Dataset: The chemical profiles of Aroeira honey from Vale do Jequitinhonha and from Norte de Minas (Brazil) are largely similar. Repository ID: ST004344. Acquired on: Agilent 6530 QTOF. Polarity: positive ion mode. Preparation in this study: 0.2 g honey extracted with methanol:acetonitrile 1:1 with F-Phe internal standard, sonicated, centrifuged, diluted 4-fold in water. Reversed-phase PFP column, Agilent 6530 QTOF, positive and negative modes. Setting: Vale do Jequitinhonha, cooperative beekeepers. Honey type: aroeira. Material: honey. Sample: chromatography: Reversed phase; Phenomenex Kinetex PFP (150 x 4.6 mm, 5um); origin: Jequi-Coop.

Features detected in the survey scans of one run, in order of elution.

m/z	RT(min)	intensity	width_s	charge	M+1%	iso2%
271.111	11.16	1.0e3	6	-	-	-
362.217	11.17	3.4e3	4	-	-	-
105.070	11.17	2.7e3	4	-	-	-
169.121	11.17	1.3e3	6	-	-	-
317.117	11.17	1.2e3	5	-	-	-
313.176	11.17	1.2e3	9	-	-	-
126.969	11.17	1.1e3	8	-	-	-
239.093	11.17	1.1e3	5	-	-	-
348.160	11.17	1.0e3	7	-	-	-
305.158	11.17	9.8e2	14	-	-	-
251.091	11.17	2.0e3	4	-	-	-
150.127	11.17	1.7e3	10	-	-	-
415.129	11.17	1.4e3	7	-	-	-
133.100	11.17	1.4e3	7	-	-	-
109.066	11.17	1.4e3	7	-	-	-
158.060	11.17	1.3e3	9	-	-	-
517.223	11.17	1.2e3	5	-	-	-
331.175	11.17	1.2e3	7	-	-	-
459.163	11.18	2.4e3	3	-	-	-
165.092	11.18	1.9e3	7	-	-	-
182.190	11.18	1.4e3	10	-	-	-
347.168	11.18	1.3e3	4	-	-	-
548.329	11.18	1.2e3	4	-	-	-
421.206	11.18	1.1e3	4	-	-	-
399.147	11.18	1.0e3	5	-	-	-
248.092	11.19	2.2e3	4	-	-	-
153.090	11.19	2.1e3	6	-	-	-
445.175	11.19	2.1e3	5	-	-	-
350.102	11.19	1.5e3	23	-	-	-
229.141	11.19	1.5e3	10	-	-	-
137.101	11.19	1.1e3	18	-	-	-
160.991	11.20	4.1e3	5	-	-	-
387.162	11.20	3.0e3	6	1	24	-
371.165	11.20	1.9e3	7	-	-	-
305.064	11.20	1.7e3	4	-	-	-
269.135	11.20	1.3e3	4	-	-	-
371.132	11.20	1.3e3	5	-	-	-
309.125	11.20	1.1e3	5	-	-	-
331.108	11.20	1.0e3	6	-	-	-
138.101	11.20	9.7e2	10	-	-	-
483.177	11.21	3.2e3	7	1	33	-
251.089	11.21	2.7e3	3	-	-	-
391.284	11.21	1.1e3	5	-	-	-
312.121	11.22	1.3e3	4	-	-	-
307.113	11.22	1.2e3	9	-	-	-
217.105	11.22	1.1e3	8	-	-	-
268.061	11.22	1.1e3	3	-	-	-
167.034	11.22	1.1e3	16	-	-	-
152.901	11.22	9.7e2	8	-	-	-
360.275	11.22	2.6e3	4	-	-	-
204.887	11.22	9.9e2	14	-	-	-
231.149	11.24	3.2e3	4	-	-	-
213.140	11.24	1.7e3	5	-	-	-
114.092	11.24	1.3e3	10	-	-	-
255.086	11.24	1.3e3	4	-	-	-
339.149	11.24	1.0e3	5	-	-	-
116.932	11.25	1.3e3	13	-	-	-
265.022	11.25	1.1e3	14	-	-	-
305.156	11.25	1.1e3	13	-	-	-
239.125	11.26	2.0e3	5	-	-	-
109.072	11.26	1.7e3	5	-	-	-
279.157	11.26	1.1e3	7	-	-	-
351.142	11.26	1.0e3	5	-	-	-
289.135	11.26	9.8e2	6	-	-	-
131.930	11.27	3.7e3	170	-	-	-
118.065	11.27	2.6e3	5	-	-	-
109.074	11.27	2.0e3	17	-	-	-
253.105	11.27	1.5e3	9	-	-	-
186.092	11.27	1.1e3	2	-	-	-
325.111	11.27	1.1e3	6	-	-	-
414.267	11.27	1.1e3	3	-	-	-
179.067	11.27	1.0e3	7	-	-	-
109.101	11.28	2.9e3	10	-	-	-
159.083	11.28	1.3e3	41	-	-	-
195.098	11.28	1.0e3	4	-	-	-
144.044	11.28	2.6e3	6	-	-	-
198.128	11.28	1.5e3	20	-	-	-
135.117	11.28	1.5e3	10	-	-	-
211.064	11.28	1.2e3	4	-	-	-
311.138	11.28	1.1e3	6	-	-	-
265.026	11.28	1.1e3	8	-	-	-
299.110	11.29	1.5e3	6	-	-	-
239.122	11.29	1.5e3	7	-	-	-
348.125	11.29	1.2e3	7	-	-	-
207.031	11.29	1.1e3	21	-	-	-
373.177	11.29	1.1e3	6	-	-	-
446.173	11.29	1.1e3	13	-	-	-
943.992	11.30	1.1e3	34	-	-	-
133.049	11.30	1.0e3	6	-	-	-
391.284	11.30	9.6e2	15	-	-	-
254.078	11.31	2.3e3	4	-	-	-
273.102	11.31	1.9e3	2	-	-	-
122.128	11.31	1.2e3	5	-	-	-
216.977	11.31	1.1e3	17	-	-	-
195.096	11.31	9.6e2	7	-	-	-
167.037	11.32	1.1e3	7	-	-	-
149.096	11.32	1.1e3	12	-	-	-
134.099	11.32	1.0e3	13	-	-	-
371.150	11.33	2.9e3	4	-	-	-
153.129	11.33	1.8e3	8	-	-	-
271.155	11.33	1.4e3	6	-	-	-
417.149	11.33	1.1e3	4	-	-	-
114.065	11.33	1.1e3	16	-	-	-
223.098	11.33	1.0e3	3	-	-	-
271.151	11.33	2.1e3	8	-	-	-
388.161	11.33	1.3e3	7	-	-	-
352.100	11.33	1.2e3	10	-	-	-
313.176	11.33	1.1e3	17	-	-	-
391.224	11.33	1.0e3	7	-	-	-
137.059	11.33	1.0e3	7	-	-	-
362.190	11.34	3.2e3	4	2	39	-
244.941	11.34	2.0e3	54	-	-	-
387.190	11.34	1.9e3	3	-	-	-
179.143	11.34	1.3e3	36	-	-	-
317.118	11.34	1.1e3	6	-	-	-
362.194	11.35	2.5e3	4	2	50	-
370.174	11.35	1.5e3	4	-	-	-
701.393	11.35	1.4e3	5	1	41	-
109.075	11.35	1.3e3	3	-	-	-
141.092	11.35	1.0e3	10	-	-	-
145.065	11.35	1.0e3	6	-	-	-
343.144	11.36	1.4e3	6	-	-	-
144.081	11.36	1.3e3	5	-	-	-
150.124	11.37	1.7e3	13	-	-	-
239.091	11.37	1.3e3	8	-	-	-
143.063	11.37	1.2e3	5	-	-	-
110.071	11.37	1.2e3	7	-	-	-
295.163	11.37	1.1e3	6	-	-	-
209.115	11.37	9.6e2	12	-	-	-
420.202	11.38	2.8e3	6	1	38	-
363.116	11.38	2.5e3	5	-	-	-
245.080	11.39	1.6e3	14	-	-	-
363.112	11.39	1.6e3	6	-	-	-
105.035	11.39	1.4e3	6	-	-	-
213.041	11.39	1.4e3	5	-	-	-
421.201	11.39	1.3e3	8	-	-	-
247.086	11.39	1.3e3	3	-	-	-
243.940	11.39	1.1e3	26	-	-	-
364.115	11.39	1.1e3	3	-	-	-
249.146	11.39	1.1e3	6	-	-	-
311.139	11.39	1.1e3	21	-	-	-
231.068	11.39	4.4e3	4	-	-	-
248.077	11.39	4.1e3	5	-	-	-
225.016	11.39	3.8e3	4	1	24	42
387.053	11.39	3.4e3	4	-	-	-
387.162	11.39	3.2e3	7	-	-	-
315.155	11.39	3.0e3	15	-	-	-
177.993	11.39	2.6e3	5	-	-	-
367.143	11.39	2.6e3	3	-	-	-
221.064	11.39	2.3e3	5	-	-	-
265.039	11.39	2.3e3	4	-	-	-
178.999	11.39	2.3e3	5	-	-	-
389.120	11.39	2.3e3	3	-	-	-
161.025	11.39	1.8e3	4	-	-	-
240.993	11.39	1.6e3	4	-	-	-
243.059	11.39	1.5e3	6	-	-	-
178.978	11.39	1.5e3	4	-	-	-
324.974	11.39	1.5e3	5	-	-	-
222.023	11.39	1.5e3	3	-	-	-
223.062	11.39	1.5e3	8	-	-	-
271.086	11.39	1.4e3	5	-	-	-
484.174	11.39	1.1e3	2	-	-	-
378.089	11.39	1.1e3	3	-	-	-
325.149	11.39	1.0e3	7	-	-	-
349.185	11.39	9.8e2	9	-	-	-
264.054	11.40	3.5e3	4	-	-	-
597.309	11.40	3.5e3	4	1	29	-
193.017	11.40	3.3e3	4	-	-	-
210.968	11.40	3.3e3	5	-	-	-
329.170	11.40	2.9e3	10	-	-	-
255.118	11.40	2.4e3	6	-	-	-
377.088	11.40	2.3e3	4	-	-	-
385.079	11.40	1.8e3	5	-	-	-
287.014	11.40	1.8e3	5	-	-	-
136.077	11.40	1.8e3	3	-	-	-
163.006	11.40	1.8e3	5	-	-	-
123.074	11.40	1.7e3	3	-	-	-
559.116	11.40	1.7e3	3	-	-	-
455.033	11.40	1.7e3	3	-	-	-
191.003	11.40	1.7e3	3	-	-	-
439.055	11.40	1.6e3	3	-	-	-
375.072	11.40	1.6e3	3	-	-	-
575.091	11.40	1.6e3	3	-	-	-
414.271	11.40	1.6e3	11	-	-	-
273.005	11.40	1.5e3	4	-	-	-
311.080	11.40	1.3e3	3	-	-	-
521.166	11.40	1.2e3	4	-	-	-
223.027	11.40	1.2e3	4	-	-	-
231.067	11.41	3.9e3	4	-	-	-
108.056	11.41	3.5e3	5	-	-	-
232.065	11.41	2.6e3	5	-	-	-
220.026	11.41	2.4e3	6	-	-	-
483.171	11.41	2.0e3	6	-	-	-
277.099	11.41	1.4e3	10	-	-	-
295.112	11.41	1.3e3	6	-	-	-
137.963	11.41	1.2e3	5	-	-	-
164.929	11.41	1.1e3	24	-	-	-
320.117	11.41	1.1e3	5	-	-	-
151.110	11.41	1.0e3	9	-	-	-
252.060	11.41	1.0e3	4	-	-	-
451.020	11.41	9.8e2	4	-	-	-
331.105	11.42	3.8e3	4	-	-	-
191.000	11.42	1.8e3	4	-	-	-
254.111	11.42	1.7e3	5	-	-	-
332.138	11.42	1.5e3	9	-	-	-
255.090	11.42	1.5e3	4	-	-	-
488.269	11.42	1.4e3	6	-	-	-
239.088	11.42	1.3e3	9	-	-	-
632.259	11.42	1.3e3	8	-	-	-
245.075	11.42	1.3e3	4	-	-	-
147.982	11.42	1.2e3	5	-	-	-
179.071	11.42	1.0e3	9	-	-	-
393.152	11.43	2.4e3	7	-	-	-
217.034	11.43	1.8e3	6	-	-	-
273.098	11.43	1.6e3	16	-	-	-
107.049	11.43	1.5e3	6	-	-	-
377.178	11.43	1.2e3	15	-	-	-
503.181	11.43	1.1e3	4	-	-	-
450.216	11.43	1.0e3	8	-	-	-
165.090	11.43	9.6e2	7	-	-	-
133.099	11.44	1.0e3	11	-	-	-
450.208	11.44	1.0e3	8	-	-	-
335.103	11.44	3.8e3	27	-	-	-
211.130	11.44	2.4e3	4	-	-	-
174.090	11.44	1.4e3	6	-	-	-
383.196	11.44	1.4e3	6	-	-	-
235.097	11.45	2.4e3	6	-	-	-
109.071	11.45	1.3e3	5	-	-	-
339.225	11.45	1.2e3	4	-	-	-
449.789	11.46	1.5e3	10	-	-	-
270.087	11.46	1.3e3	5	-	-	-
401.160	11.46	1.0e3	5	-	-	-
144.043	11.47	3.2e3	5	-	-	-
317.152	11.47	1.0e3	7	-	-	-
230.012	11.48	1.8e3	5	-	-	-
395.201	11.48	1.6e3	9	-	-	-
172.038	11.49	1.8e3	10	-	-	-
170.996	11.49	1.1e3	38	-	-	-
305.157	11.49	1.0e3	6	-	-	-
261.129	11.49	1.4e3	10	-	-	-
273.174	11.49	1.3e3	5	-	-	-
162.113	11.49	1.1e3	9	-	-	-
128.143	11.49	1.1e3	14	-	-	-
129.101	11.50	1.9e3	15	-	-	-
123.116	11.50	1.3e3	11	-	-	-
149.092	11.50	1.2e3	5	-	-	-
391.282	11.50	1.1e3	16	-	-	-
410.174	11.51	1.3e3	4	-	-	-
267.118	11.52	3.5e3	9	-	-	-
163.075	11.52	1.9e3	8	-	-	-
143.064	11.52	1.4e3	4	-	-	-
245.077	11.52	1.3e3	6	-	-	-
397.141	11.52	1.2e3	5	-	-	-
745.420	11.52	1.0e3	4	-	-	-
384.204	11.53	3.2e3	4	2	42	-
309.123	11.53	1.8e3	13	-	-	-
355.174	11.53	1.7e3	3	-	-	-
279.157	11.53	1.2e3	19	-	-	-
317.195	11.53	1.1e3	6	-	-	-
271.116	11.53	1.1e3	7	-	-	-
167.106	11.53	1.0e3	16	-	-	-
171.148	11.54	2.8e3	5	-	-	-
363.116	11.54	1.4e3	7	-	-	-
339.140	11.54	1.4e3	7	-	-	-
339.228	11.54	1.3e3	4	-	-	-
392.183	11.54	1.3e3	7	-	-	-
172.073	11.54	1.2e3	4	-	-	-
237.107	11.54	1.0e3	4	-	-	-
332.111	11.54	9.6e2	5	-	-	-
315.152	11.55	3.6e3	6	-	-	-
235.092	11.55	2.2e3	6	-	-	-
282.113	11.55	2.1e3	4	-	-	-
355.171	11.55	1.8e3	7	-	-	-
280.132	11.55	1.7e3	4	-	-	-
296.129	11.55	1.3e3	5	-	-	-
377.151	11.55	1.3e3	5	-	-	-
284.087	11.55	1.2e3	6	-	-	-
195.119	11.55	1.2e3	7	-	-	-
141.957	11.55	1.0e3	4	-	-	-
389.111	11.55	2.2e3	4	-	-	-
153.021	11.55	2.1e3	7	-	-	-
153.090	11.55	2.1e3	5	-	-	-
414.269	11.55	1.6e3	10	-	-	-
647.231	11.55	1.6e3	3	-	-	-
198.127	11.55	1.6e3	9	-	-	-
231.052	11.55	1.3e3	8	-	-	-
193.070	11.56	4.3e3	6	-	-	-
249.041	11.56	4.2e3	3	-	-	-
603.268	11.56	4.0e3	3	-	-	-
185.115	11.56	2.7e3	8	-	-	-
407.122	11.56	2.3e3	5	-	-	-
505.210	11.56	1.9e3	4	-	-	-
279.087	11.56	1.9e3	6	-	-	-
387.192	11.56	1.9e3	7	-	-	-
157.122	11.56	1.6e3	5	-	-	-
171.102	11.56	1.6e3	7	-	-	-
213.078	11.56	1.6e3	5	-	-	-
252.106	11.56	1.6e3	7	-	-	-
207.135	11.56	1.3e3	4	-	-	-
309.083	11.56	1.2e3	4	-	-	-
411.177	11.56	1.2e3	6	-	-	-
313.170	11.56	1.2e3	8	-	-	-
110.068	11.56	1.1e3	8	-	-	-
137.059	11.56	9.8e2	10	-	-	-
255.057	11.57	3.9e3	5	-	-	-
431.137	11.57	3.8e3	5	-	-	-
325.036	11.57	2.5e3	5	-	-	-
393.297	11.57	2.1e3	15	-	-	-
461.187	11.57	1.8e3	5	-	-	-
453.112	11.57	1.8e3	5	-	-	-
365.108	11.57	1.7e3	22	-	-	-
513.139	11.57	1.5e3	4	-	-	-
419.156	11.57	1.4e3	6	-	-	-
284.058	11.57	1.2e3	5	-	-	-
254.104	11.57	1.2e3	4	-	-	-
253.138	11.57	1.1e3	6	-	-	-
330.172	11.57	1.1e3	13	-	-	-
194.070	11.57	1.1e3	4	-	-	-
489.230	11.57	1.1e3	8	-	-	-
465.148	11.57	1.1e3	4	-	-	-
433.141	11.57	1.1e3	4	-	-	-
393.111	11.57	9.7e2	3	-	-	-
297.240	11.58	2.6e3	51	-	-	-
240.137	11.58	2.5e3	7	-	-	-
236.162	11.58	1.9e3	6	-	-	-
609.263	11.58	1.6e3	3	-	-	-
253.104	11.58	1.5e3	6	-	-	-
478.170	11.58	1.4e3	6	-	-	-
379.280	11.58	1.3e3	6	-	-	-
281.047	11.58	1.3e3	6	-	-	-
481.113	11.58	1.2e3	4	-	-	-
270.118	11.58	1.2e3	4	-	-	-
330.124	11.58	1.2e3	5	-	-	-
195.066	11.58	1.2e3	7	-	-	-
218.154	11.58	1.1e3	3	-	-	-
475.096	11.58	1.0e3	4	-	-	-
287.149	11.58	9.7e2	8	-	-	-
641.336	11.59	2.3e3	3	1	32	-
361.114	11.59	2.1e3	3	-	-	-
245.094	11.59	1.7e3	5	-	-	-
109.071	11.59	1.4e3	4	-	-	-
149.113	11.59	1.4e3	4	-	-	-
281.100	11.59	1.3e3	3	-	-	-
150.127	11.59	1.1e3	12	-	-	-
389.184	11.59	1.1e3	4	-	-	-
142.948	11.59	9.8e2	6	-	-	-
241.121	11.60	3.0e3	4	-	-	-
137.057	11.60	1.8e3	4	-	-	-
325.112	11.60	1.6e3	5	-	-	-
207.031	11.60	1.2e3	7	-	-	-
265.020	11.60	1.2e3	6	-	-	-
109.065	11.60	1.1e3	4	-	-	-
133.008	11.60	1.2e3	3	-	-	-
503.183	11.60	1.1e3	4	-	-	-
332.162	11.60	1.0e3	4	-	-	-
152.015	11.60	9.8e2	5	-	-	-
229.141	11.61	2.4e3	6	-	-	-
297.110	11.61	2.1e3	5	-	-	-
348.119	11.61	1.6e3	4	-	-	-
111.085	11.61	1.0e3	9	-	-	-
466.175	11.61	1.0e3	3	-	-	-
349.092	11.62	2.1e3	6	-	-	-
122.128	11.62	1.2e3	3	-	-	-
289.123	11.62	1.2e3	3	-	-	-
322.102	11.62	1.1e3	3	-	-	-
153.088	11.62	1.0e3	6	-	-	-
135.116	11.63	3.4e3	5	-	-	-
149.057	11.63	3.1e3	9	-	-	-
153.128	11.63	1.3e3	2	-	-	-
384.192	11.63	1.2e3	3	-	-	-
114.091	11.63	1.1e3	39	-	-	-
134.892	11.63	9.7e2	21	-	-	-
223.130	11.64	3.1e3	8	-	-	-
269.097	11.64	1.8e3	7	-	-	-
237.100	11.64	1.6e3	4	-	-	-
105.036	11.64	1.1e3	8	-	-	-
227.124	11.65	3.0e3	8	-	-	-
337.120	11.65	2.6e3	7	-	-	-
136.075	11.65	1.7e3	11	-	-	-
363.114	11.65	1.4e3	4	-	-	-
124.110	11.65	1.0e3	6	-	-	-
537.252	11.66	4.0e3	4	1	44	-
315.156	11.66	2.6e3	9	-	-	-
195.091	11.66	2.3e3	6	-	-	-
163.075	11.66	1.2e3	8	-	-	-
271.117	11.66	1.0e3	3	-	-	-
261.103	11.66	3.1e3	4	-	-	-
181.054	11.66	2.5e3	7	-	-	-
116.975	11.66	1.3e3	32	-	-	-
532.297	11.66	1.2e3	5	-	-	-
167.036	11.66	1.2e3	5	-	-	-
337.115	11.67	2.9e3	7	-	-	-
133.100	11.67	1.9e3	5	-	-	-
399.168	11.67	1.7e3	3	-	-	-
245.076	11.67	1.5e3	6	-	-	-
151.111	11.67	1.0e3	5	-	-	-
414.200	11.67	9.9e2	5	-	-	-
365.113	11.68	1.5e3	6	-	-	-
280.151	11.68	1.5e3	5	-	-	-
313.156	11.68	1.4e3	3	-	-	-
